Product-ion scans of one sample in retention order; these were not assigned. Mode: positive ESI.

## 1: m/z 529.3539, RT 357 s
mz | Rel. Int.
----- | -----
529.349 | 100
527.327 | 20
512.351 | 12
395.256 | 11
429.262 | 11
185.116 | 10
412.173 | 10
154.099 | 10
319.233 | 10
320.127 | 10

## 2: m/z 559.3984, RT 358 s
mz | Rel. Int.
----- | -----
291.192 | 100
292.197 | 18
243.159 | 12
319.187 | 12
385.234 | 11
345.208 | 10
329.211 | 10
125.092 | 9
143.107 | 9
556.379 | 9

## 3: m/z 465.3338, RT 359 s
mz | Rel. Int.
----- | -----
465.331 | 100
447.320 | 43
448.321 | 12
269.148 | 7
187.154 | 6
243.147 | 6
111.010 | 5
189.148 | 5
96.087 | 5
105.068 | 5

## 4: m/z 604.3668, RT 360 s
mz | Rel. Int.
----- | -----
604.371 | 100
261.109 | 18
337.102 | 17
319.220 | 12
235.129 | 11
335.001 | 10
104.075 | 9
569.325 | 9
101.059 | 8
193.106 | 8

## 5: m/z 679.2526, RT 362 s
mz | Rel. Int.
----- | -----
365.135 | 100
337.103 | 73
366.140 | 21
338.105 | 14
367.141 | 7
304.121 | 5
458.497 | 5
643.366 | 5
161.150 | 5
190.122 | 4

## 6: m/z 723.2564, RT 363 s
mz | Rel. Int.
----- | -----
381.109 | 100
382.116 | 28
721.459 | 21
721.497 | 12
324.048 | 11
385.230 | 11
314.143 | 10
177.115 | 10
343.239 | 10
563.253 | 10

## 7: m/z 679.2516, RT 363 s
mz | Rel. Int.
----- | -----
365.134 | 100
337.103 | 39
366.138 | 11
338.100 | 7
378.273 | 5
367.135 | 5
321.209 | 5
471.220 | 5
163.082 | 4
216.101 | 4

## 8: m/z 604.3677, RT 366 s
mz | Rel. Int.
----- | -----
604.368 | 100
365.136 | 38
321.240 | 15
506.293 | 12
101.060 | 10
602.339 | 7
366.138 | 7
261.126 | 7
432.656 | 7
114.070 | 6

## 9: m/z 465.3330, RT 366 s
mz | Rel. Int.
----- | -----
465.333 | 100
447.323 | 45
448.324 | 17
403.289 | 6
365.120 | 5
427.105 | 5
117.074 | 5
331.716 | 5
112.903 | 4
118.063 | 4

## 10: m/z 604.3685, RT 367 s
mz | Rel. Int.
----- | -----
604.367 | 100
365.136 | 19
101.062 | 10
366.141 | 10
227.192 | 10
261.106 | 9
143.103 | 6
337.098 | 6
289.155 | 6
127.076 | 6

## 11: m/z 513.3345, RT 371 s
mz | Rel. Int.
----- | -----
513.335 | 100
495.321 | 61
496.319 | 18
120.080 | 13
419.170 | 10
110.063 | 10
118.039 | 10
178.124 | 10
482.718 | 9
131.086 | 9

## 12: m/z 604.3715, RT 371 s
mz | Rel. Int.
----- | -----
604.372 | 100
337.103 | 16
506.303 | 13
335.128 | 11
118.087 | 9
365.135 | 8
227.053 | 8
309.177 | 8
546.348 | 8
379.220 | 7

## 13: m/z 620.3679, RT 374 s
mz | Rel. Int.
----- | -----
620.364 | 100
522.282 | 11
95.088 | 5
385.179 | 5
114.066 | 5
165.068 | 5
451.192 | 5
612.445 | 5
101.061 | 5
133.081 | 5

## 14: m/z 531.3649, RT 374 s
mz | Rel. Int.
----- | -----
529.350 | 100
531.365 | 33
413.259 | 24
431.268 | 13
387.247 | 12
414.260 | 11
455.285 | 9
473.342 | 9
243.168 | 8
123.040 | 8

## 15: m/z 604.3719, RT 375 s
mz | Rel. Int.
----- | -----
604.369 | 100
506.292 | 11
101.061 | 8
123.076 | 6
270.706 | 6
327.187 | 6
124.078 | 5
249.123 | 5
602.359 | 5
112.087 | 5

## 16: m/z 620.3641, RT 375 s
mz | Rel. Int.
----- | -----
620.365 | 100
522.297 | 8
181.088 | 8
161.125 | 7
101.064 | 6
390.210 | 6
491.278 | 6
617.295 | 6
143.105 | 6
269.252 | 6

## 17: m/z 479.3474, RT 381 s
mz | Rel. Int.
----- | -----
479.346 | 100
461.335 | 64
471.820 | 13
462.345 | 10
145.024 | 8
261.170 | 8
283.175 | 8
106.953 | 8
190.155 | 8
267.152 | 8

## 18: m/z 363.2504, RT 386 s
mz | Rel. Int.
----- | -----
164.076 | 100
363.248 | 89
105.034 | 77
243.096 | 54
168.955 | 49
329.168 | 46
163.112 | 44
320.230 | 42
253.190 | 40
296.206 | 39

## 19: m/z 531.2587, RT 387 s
mz | Rel. Int.
----- | -----
531.254 | 100
529.346 | 37
471.301 | 22
452.397 | 21
177.117 | 15
387.249 | 13
454.305 | 13
370.250 | 12
209.123 | 12
528.004 | 10

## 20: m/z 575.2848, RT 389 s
mz | Rel. Int.
----- | -----
575.283 | 100
455.333 | 12
142.939 | 8
239.091 | 6
494.298 | 5
495.316 | 4
280.114 | 4
195.059 | 4
427.300 | 4
537.342 | 3

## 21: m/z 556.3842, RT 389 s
mz | Rel. Int.
----- | -----
473.344 | 100
474.346 | 34
475.350 | 13
556.389 | 7
133.084 | 4
243.151 | 4
159.117 | 4
554.413 | 4
524.743 | 3
523.837 | 3

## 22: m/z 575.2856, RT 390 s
mz | Rel. Int.
----- | -----
575.283 | 100
239.088 | 5
142.938 | 5
455.335 | 5
471.334 | 4
495.328 | 3
221.077 | 2
456.340 | 2
496.422 | 2
265.101 | 2

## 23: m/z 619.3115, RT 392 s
mz | Rel. Int.
----- | -----
619.310 | 100
499.361 | 11
239.086 | 6
142.939 | 5
195.057 | 5
500.369 | 4
193.041 | 3
363.250 | 3
617.414 | 3
456.337 | 2

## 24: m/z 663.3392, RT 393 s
mz | Rel. Int.
----- | -----
663.335 | 100
543.383 | 19
544.392 | 14
239.085 | 6
660.508 | 4
287.144 | 4
495.327 | 4
642.494 | 4
319.220 | 4
495.141 | 4

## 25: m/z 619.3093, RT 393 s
mz | Rel. Int.
----- | -----
619.310 | 100
239.091 | 17
539.413 | 14
540.415 | 14
221.139 | 13
195.056 | 11
283.113 | 11
617.275 | 10
500.359 | 10
133.088 | 10

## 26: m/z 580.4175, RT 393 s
mz | Rel. Int.
----- | -----
580.413 | 100
577.330 | 28
571.897 | 20
267.158 | 18
133.085 | 16
574.390 | 16
572.410 | 16
177.110 | 16
221.142 | 13
289.155 | 12

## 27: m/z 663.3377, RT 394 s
mz | Rel. Int.
----- | -----
663.336 | 100
543.386 | 27
545.386 | 6
563.400 | 6
239.088 | 6
659.509 | 5
544.387 | 5
583.436 | 5
561.400 | 4
583.376 | 4

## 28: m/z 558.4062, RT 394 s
mz | Rel. Int.
----- | -----
558.400 | 100
556.438 | 22
550.393 | 21
133.087 | 19
549.883 | 17
550.880 | 16
556.383 | 16
552.365 | 13
303.189 | 12
329.208 | 11

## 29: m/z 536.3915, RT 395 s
mz | Rel. Int.
----- | -----
536.390 | 100
527.879 | 28
528.382 | 12
389.271 | 10
289.162 | 8
533.354 | 7
227.236 | 7
530.367 | 7
534.644 | 7
120.061 | 6

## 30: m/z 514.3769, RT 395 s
mz | Rel. Int.
----- | -----
514.371 | 100
505.863 | 60
506.870 | 30
508.342 | 28
506.363 | 21
133.088 | 13
414.769 | 13
512.417 | 11
417.234 | 11
127.149 | 8

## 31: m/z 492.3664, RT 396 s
mz | Rel. Int.
----- | -----
492.367 | 100
483.849 | 75
484.351 | 52
392.750 | 29
486.328 | 19
393.248 | 17
484.847 | 15
384.234 | 14
486.833 | 12
473.363 | 11

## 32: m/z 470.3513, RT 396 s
mz | Rel. Int.
----- | -----
461.837 | 100
470.350 | 77
464.319 | 57
468.386 | 38
462.339 | 31
451.365 | 30
370.741 | 27
453.317 | 23
462.842 | 19
467.341 | 18

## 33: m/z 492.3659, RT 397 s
mz | Rel. Int.
----- | -----
492.364 | 100
483.852 | 79
484.351 | 34
392.746 | 25
484.849 | 25
486.831 | 23
486.332 | 19
475.336 | 17
473.363 | 17
133.086 | 15

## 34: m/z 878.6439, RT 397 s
mz | Rel. Int.
----- | -----
878.639 | 100
781.526 | 39
782.531 | 10
177.116 | 7
783.533 | 7
861.609 | 6
777.576 | 5
197.135 | 4
796.475 | 4
175.135 | 4

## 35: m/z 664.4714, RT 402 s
mz | Rel. Int.
----- | -----
664.469 | 100
365.133 | 34
325.202 | 20
239.878 | 17
362.164 | 17
541.813 | 17
366.134 | 15
335.759 | 15
223.148 | 14
256.237 | 14

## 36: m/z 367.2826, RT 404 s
mz | Rel. Int.
----- | -----
365.133 | 100
365.265 | 16
367.284 | 15
248.132 | 10
343.913 | 10
105.033 | 9
289.270 | 8
299.098 | 8
349.069 | 8
138.987 | 8

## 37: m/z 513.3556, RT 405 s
mz | Rel. Int.
----- | -----
513.357 | 100
358.180 | 11
397.268 | 11
397.298 | 10
177.088 | 10
162.138 | 9
205.086 | 9
397.160 | 9
476.174 | 9
455.307 | 9

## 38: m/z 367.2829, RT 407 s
mz | Rel. Int.
----- | -----
365.136 | 100
367.281 | 34
365.267 | 8
303.193 | 6
261.113 | 5
108.055 | 5
280.172 | 5
321.198 | 5
349.262 | 5
298.197 | 5

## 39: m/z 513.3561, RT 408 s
mz | Rel. Int.
----- | -----
513.354 | 100
177.091 | 29
377.188 | 10
511.330 | 10
397.277 | 9
105.034 | 8
496.389 | 8
254.153 | 6
147.179 | 5
235.143 | 5

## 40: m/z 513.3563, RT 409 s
mz | Rel. Int.
----- | -----
513.356 | 100
177.092 | 35
261.106 | 14
397.261 | 13
511.334 | 12
252.176 | 9
360.977 | 8
497.267 | 8
203.109 | 8
185.122 | 7

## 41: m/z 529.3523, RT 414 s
mz | Rel. Int.
----- | -----
529.349 | 100
397.266 | 15
453.295 | 12
387.255 | 10
185.130 | 9
236.955 | 8
271.272 | 8
384.145 | 8
105.031 | 8
389.259 | 8

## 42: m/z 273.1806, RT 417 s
mz | Rel. Int.
----- | -----
273.180 | 100
230.220 | 43
248.230 | 19
229.214 | 18
212.208 | 16
231.219 | 12
247.223 | 12
117.090 | 9
233.861 | 7
121.099 | 7

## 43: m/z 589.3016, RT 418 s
mz | Rel. Int.
----- | -----
589.299 | 100
282.125 | 12
337.108 | 8
546.354 | 8
510.432 | 7
155.987 | 6
569.380 | 6
338.108 | 5
380.306 | 5
425.326 | 5

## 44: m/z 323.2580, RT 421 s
mz | Rel. Int.
----- | -----
323.257 | 100
149.139 | 11
245.166 | 9
313.703 | 9
128.987 | 8
304.197 | 8
227.026 | 8
243.888 | 8
224.210 | 7
285.269 | 6

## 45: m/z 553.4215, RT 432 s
mz | Rel. Int.
----- | -----
299.195 | 100
300.197 | 16
301.209 | 11
521.365 | 6
333.206 | 4
204.187 | 4
303.210 | 4
356.068 | 4
444.304 | 4
165.968 | 3

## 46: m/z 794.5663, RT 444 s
mz | Rel. Int.
----- | -----
794.569 | 100
283.267 | 15
790.605 | 14
228.135 | 11
791.612 | 11
198.979 | 9
680.456 | 9
124.078 | 8
191.080 | 8
223.065 | 8

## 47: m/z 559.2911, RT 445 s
mz | Rel. Int.
----- | -----
559.288 | 100
142.938 | 10
123.112 | 7
175.138 | 7
273.004 | 7
545.999 | 7
249.148 | 7
322.246 | 7
313.213 | 6
325.209 | 6

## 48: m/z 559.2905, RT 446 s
mz | Rel. Int.
----- | -----
559.289 | 100
480.422 | 8
142.937 | 7
439.334 | 6
239.084 | 5
327.151 | 5
292.196 | 4
411.314 | 4
248.837 | 4
277.218 | 4

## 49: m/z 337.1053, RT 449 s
mz | Rel. Int.
----- | -----
337.102 | 100
335.258 | 14
335.178 | 4
335.211 | 4
139.039 | 4
133.977 | 4
231.227 | 4
120.076 | 3
224.877 | 3
327.741 | 3

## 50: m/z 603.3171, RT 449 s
mz | Rel. Int.
----- | -----
603.314 | 100
365.135 | 5
483.365 | 4
499.357 | 3
524.449 | 3
142.940 | 3
334.157 | 3
523.357 | 2
330.208 | 2
217.195 | 2

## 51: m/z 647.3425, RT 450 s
mz | Rel. Int.
----- | -----
647.342 | 100
527.393 | 17
528.401 | 6
239.085 | 5
563.436 | 4
287.154 | 4
483.360 | 4
265.103 | 3
266.103 | 3
195.061 | 3

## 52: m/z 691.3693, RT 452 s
mz | Rel. Int.
----- | -----
691.367 | 100
571.420 | 22
572.420 | 11
365.135 | 7
591.434 | 5
239.084 | 4
309.123 | 3
284.115 | 3
133.083 | 3
151.034 | 3

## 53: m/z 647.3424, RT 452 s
mz | Rel. Int.
----- | -----
647.342 | 100
337.097 | 14
528.398 | 11
527.388 | 9
239.081 | 8
265.101 | 7
567.465 | 7
568.487 | 7
559.287 | 6
567.385 | 6

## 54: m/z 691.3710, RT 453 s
mz | Rel. Int.
----- | -----
691.369 | 100
571.417 | 20
572.421 | 5
329.305 | 4
689.500 | 4
365.140 | 4
681.486 | 4
397.183 | 4
591.449 | 3
589.434 | 3

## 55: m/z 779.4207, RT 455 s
mz | Rel. Int.
----- | -----
779.420 | 100
659.471 | 20
678.487 | 13
660.476 | 10
679.490 | 9
680.503 | 8
435.302 | 8
661.474 | 7
677.488 | 7
707.110 | 6

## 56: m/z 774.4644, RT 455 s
mz | Rel. Int.
----- | -----
677.481 | 100
678.481 | 46
659.475 | 17
679.491 | 11
680.487 | 9
631.434 | 8
282.860 | 7
615.448 | 7
405.772 | 7
520.388 | 7

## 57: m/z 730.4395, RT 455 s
mz | Rel. Int.
----- | -----
633.455 | 100
634.459 | 21
635.459 | 9
615.449 | 9
277.099 | 4
651.426 | 4
636.429 | 4
224.159 | 4
489.199 | 4
714.409 | 4

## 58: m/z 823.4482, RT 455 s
mz | Rel. Int.
----- | -----
823.449 | 100
703.499 | 22
743.553 | 15
722.508 | 14
113.060 | 10
704.509 | 10
723.517 | 10
815.126 | 10
279.012 | 9
177.104 | 8

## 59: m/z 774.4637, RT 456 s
mz | Rel. Int.
----- | -----
677.482 | 100
678.482 | 33
659.470 | 10
679.492 | 7
680.512 | 6
674.524 | 5
771.540 | 5
633.775 | 4
672.520 | 4
113.062 | 4

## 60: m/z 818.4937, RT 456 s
mz | Rel. Int.
----- | -----
721.507 | 100
722.508 | 53
723.509 | 16
717.556 | 12
703.473 | 9
716.543 | 7
227.107 | 6
211.132 | 6
245.234 | 6
703.513 | 6

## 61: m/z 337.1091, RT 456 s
mz | Rel. Int.
----- | -----
257.249 | 100
331.212 | 93
335.259 | 84
313.202 | 79
295.197 | 66
314.202 | 48
207.178 | 41
276.220 | 41
217.101 | 39
294.231 | 39

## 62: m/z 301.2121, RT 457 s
mz | Rel. Int.
----- | -----
301.211 | 100
258.251 | 96
257.246 | 34
259.252 | 27
240.242 | 20
276.260 | 18
239.233 | 17
220.212 | 16
113.059 | 11
192.176 | 8

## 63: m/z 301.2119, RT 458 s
mz | Rel. Int.
----- | -----
301.211 | 100
258.251 | 76
257.246 | 23
259.254 | 19
276.264 | 17
109.102 | 13
240.238 | 13
239.239 | 10
123.119 | 9
131.107 | 9

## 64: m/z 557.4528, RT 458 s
mz | Rel. Int.
----- | -----
301.212 | 100
302.216 | 21
538.458 | 12
186.130 | 10
554.450 | 10
303.216 | 9
121.067 | 9
141.161 | 9
537.429 | 8
555.465 | 8

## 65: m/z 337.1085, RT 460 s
mz | Rel. Int.
----- | -----
337.104 | 100
313.192 | 5
306.229 | 5
335.248 | 4

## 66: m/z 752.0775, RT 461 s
mz | Rel. Int.
----- | -----
752.073 | 100
173.153 | 20
365.134 | 19
563.359 | 14
347.279 | 12
115.108 | 11
745.539 | 11
213.162 | 11
174.158 | 10
511.942 | 10

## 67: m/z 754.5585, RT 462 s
mz | Rel. Int.
----- | -----
752.068 | 100
751.576 | 88
754.550 | 67
752.576 | 31
173.152 | 19
231.198 | 15
743.068 | 11
249.144 | 10
284.263 | 10
742.169 | 10

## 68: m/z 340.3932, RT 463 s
mz | Rel. Int.
----- | -----
340.391 | 100
338.106 | 34
163.073 | 26
105.033 | 20
279.241 | 9
303.182 | 9
157.015 | 8
331.202 | 7

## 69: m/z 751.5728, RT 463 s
mz | Rel. Int.
----- | -----
751.574 | 100
231.201 | 24
173.155 | 16
115.112 | 12
743.055 | 12
743.540 | 11
744.061 | 9
117.091 | 9
234.177 | 7
483.827 | 7

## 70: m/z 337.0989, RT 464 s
mz | Rel. Int.
----- | -----
140.989 | 100
212.242 | 95
105.065 | 91
163.142 | 86
165.004 | 86
185.147 | 86
107.068 | 82
213.038 | 68

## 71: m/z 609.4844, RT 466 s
mz | Rel. Int.
----- | -----
327.226 | 100
328.232 | 27
595.307 | 10
290.231 | 8
177.086 | 7
607.475 | 7
132.099 | 6
155.083 | 6
214.118 | 6
151.073 | 6

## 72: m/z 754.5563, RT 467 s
mz | Rel. Int.
----- | -----
752.075 | 100
751.571 | 77
754.552 | 62
752.574 | 38
173.153 | 19
115.112 | 15
291.215 | 12
175.132 | 11
231.196 | 8
743.550 | 8

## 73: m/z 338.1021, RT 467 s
mz | Rel. Int.
----- | -----
323.222 | 100
130.997 | 96
98.981 | 85
198.141 | 85
202.025 | 85
98.938 | 77
321.316 | 77
305.246 | 73
327.219 | 73
321.210 | 50

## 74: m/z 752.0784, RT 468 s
mz | Rel. Int.
----- | -----
752.076 | 100
173.153 | 25
233.174 | 18
743.558 | 12
115.111 | 11
313.203 | 9
429.284 | 9
151.115 | 9
749.500 | 8
231.196 | 7

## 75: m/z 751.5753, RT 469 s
mz | Rel. Int.
----- | -----
751.572 | 100
173.154 | 18
117.092 | 13
231.196 | 9
429.281 | 8
743.539 | 7
318.202 | 7
601.463 | 6
175.133 | 6
233.176 | 6

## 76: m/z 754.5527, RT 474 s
mz | Rel. Int.
----- | -----
752.075 | 100
751.573 | 97
754.550 | 91
752.575 | 62
117.091 | 15
231.195 | 14
233.177 | 14
743.054 | 13
115.110 | 10
173.150 | 9

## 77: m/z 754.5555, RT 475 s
mz | Rel. Int.
----- | -----
751.573 | 100
752.073 | 73
754.549 | 57
752.576 | 52
173.154 | 15
115.111 | 13
233.175 | 13
369.255 | 8
743.058 | 8
269.721 | 7

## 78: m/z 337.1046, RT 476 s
mz | Rel. Int.
----- | -----
337.102 | 100
177.162 | 4
335.125 | 4
241.234 | 4
293.274 | 4

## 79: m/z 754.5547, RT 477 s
mz | Rel. Int.
----- | -----
751.572 | 100
754.550 | 94
752.072 | 90
752.575 | 50
173.153 | 20
115.111 | 16
117.091 | 10
743.564 | 9
233.174 | 9
231.197 | 8

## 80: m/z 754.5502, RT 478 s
mz | Rel. Int.
----- | -----
751.571 | 100
754.550 | 78
752.074 | 75
752.575 | 57
173.152 | 10
115.111 | 8
743.061 | 8
743.567 | 7
117.090 | 7
175.134 | 5

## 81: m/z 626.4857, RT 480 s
mz | Rel. Int.
----- | -----
626.483 | 100
623.332 | 48
624.331 | 27
389.169 | 11
207.138 | 9
372.229 | 9
135.048 | 9
192.112 | 9
455.823 | 9
458.255 | 9

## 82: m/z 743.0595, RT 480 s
mz | Rel. Int.
----- | -----
743.060 | 100
173.154 | 36
231.195 | 24
356.770 | 24
289.239 | 22
115.112 | 17
117.090 | 14
298.741 | 12
357.779 | 12
415.326 | 12

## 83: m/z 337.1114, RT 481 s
mz | Rel. Int.
----- | -----
261.254 | 100
193.158 | 94
153.123 | 72
245.231 | 69
152.101 | 62
277.142 | 59
283.168 | 59
313.055 | 59
335.191 | 47

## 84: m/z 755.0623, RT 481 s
mz | Rel. Int.
----- | -----
752.075 | 100
751.573 | 68
752.577 | 56
753.077 | 29
173.153 | 25
115.111 | 13
117.090 | 7
175.132 | 7
743.574 | 6
231.196 | 6

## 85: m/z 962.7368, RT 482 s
mz | Rel. Int.
----- | -----
962.735 | 100
231.198 | 11
173.156 | 10
290.231 | 9
623.317 | 9
187.122 | 7
623.354 | 7
275.232 | 6
574.316 | 6
163.061 | 6

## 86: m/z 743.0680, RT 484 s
mz | Rel. Int.
----- | -----
743.061 | 100
173.153 | 76
231.195 | 43
269.719 | 36
233.176 | 34
117.091 | 33
289.232 | 33
327.755 | 28
385.796 | 27
175.137 | 26

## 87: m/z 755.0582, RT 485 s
mz | Rel. Int.
----- | -----
752.076 | 100
751.574 | 82
755.051 | 58
752.578 | 47
753.076 | 20
231.194 | 14
743.063 | 14
115.110 | 14
173.154 | 12
116.115 | 9

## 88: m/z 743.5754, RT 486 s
mz | Rel. Int.
----- | -----
743.567 | 100
231.196 | 89
173.154 | 70
115.113 | 55
269.719 | 54
233.176 | 48
175.131 | 36
289.235 | 31
311.299 | 28
301.219 | 26

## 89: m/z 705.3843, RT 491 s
mz | Rel. Int.
----- | -----
705.384 | 100
585.434 | 31
365.133 | 25
663.508 | 14
587.432 | 11
586.438 | 10
626.523 | 10
601.422 | 9
196.062 | 7
562.145 | 7

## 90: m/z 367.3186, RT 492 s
mz | Rel. Int.
----- | -----
365.137 | 100
367.316 | 49

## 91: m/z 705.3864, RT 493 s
mz | Rel. Int.
----- | -----
705.382 | 100
585.432 | 22
365.141 | 20
214.155 | 9
366.138 | 9
540.143 | 8
363.179 | 8
586.433 | 8
289.114 | 7
681.506 | 7

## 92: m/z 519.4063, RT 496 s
mz | Rel. Int.
----- | -----
510.891 | 100
519.405 | 77
511.391 | 71
511.894 | 38
173.153 | 33
513.869 | 29
177.088 | 17
512.415 | 13
231.197 | 13
371.225 | 13

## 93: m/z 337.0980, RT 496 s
mz | Rel. Int.
----- | -----
294.235 | 100
135.007 | 92
279.095 | 85
219.133 | 73
248.254 | 73
278.896 | 73
319.272 | 50

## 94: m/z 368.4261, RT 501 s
mz | Rel. Int.
----- | -----
368.426 | 100
366.139 | 29
294.914 | 5
302.097 | 4
331.257 | 4
147.121 | 4
153.126 | 4
107.971 | 4
303.138 | 4
205.117 | 4

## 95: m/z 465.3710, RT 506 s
mz | Rel. Int.
----- | -----
465.369 | 100
421.345 | 12
105.069 | 9
151.147 | 9
187.097 | 9
352.267 | 9
123.126 | 8
296.805 | 8
427.375 | 8
223.113 | 7

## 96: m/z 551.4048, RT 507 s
mz | Rel. Int.
----- | -----
540.413 | 100
551.407 | 79
548.422 | 71
539.909 | 67
548.929 | 59
549.428 | 47
548.499 | 41
543.391 | 40
272.196 | 40
542.384 | 40

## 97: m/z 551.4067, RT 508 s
mz | Rel. Int.
----- | -----
551.406 | 100
539.911 | 45
540.411 | 41
549.425 | 38
548.929 | 38
542.389 | 35
548.426 | 34
173.152 | 28
115.114 | 23
243.178 | 17

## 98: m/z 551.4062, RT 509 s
mz | Rel. Int.
----- | -----
551.404 | 100
548.927 | 73
548.427 | 61
539.915 | 36
173.153 | 29
542.390 | 26
115.112 | 24
549.465 | 22
540.416 | 22
540.918 | 18

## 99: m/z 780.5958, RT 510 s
mz | Rel. Int.
----- | -----
780.592 | 100
115.112 | 17
772.078 | 15
173.151 | 12
231.196 | 11
101.099 | 9
175.132 | 7
214.153 | 7
189.161 | 7
193.789 | 7

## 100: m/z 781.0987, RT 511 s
mz | Rel. Int.
----- | -----
781.097 | 100
233.175 | 37
173.155 | 35
298.745 | 20
269.719 | 19
772.064 | 18
117.091 | 17
774.554 | 17
249.206 | 17
328.263 | 17

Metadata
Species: Homo sapiens
Acquired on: maXis
Material: skin swab
Data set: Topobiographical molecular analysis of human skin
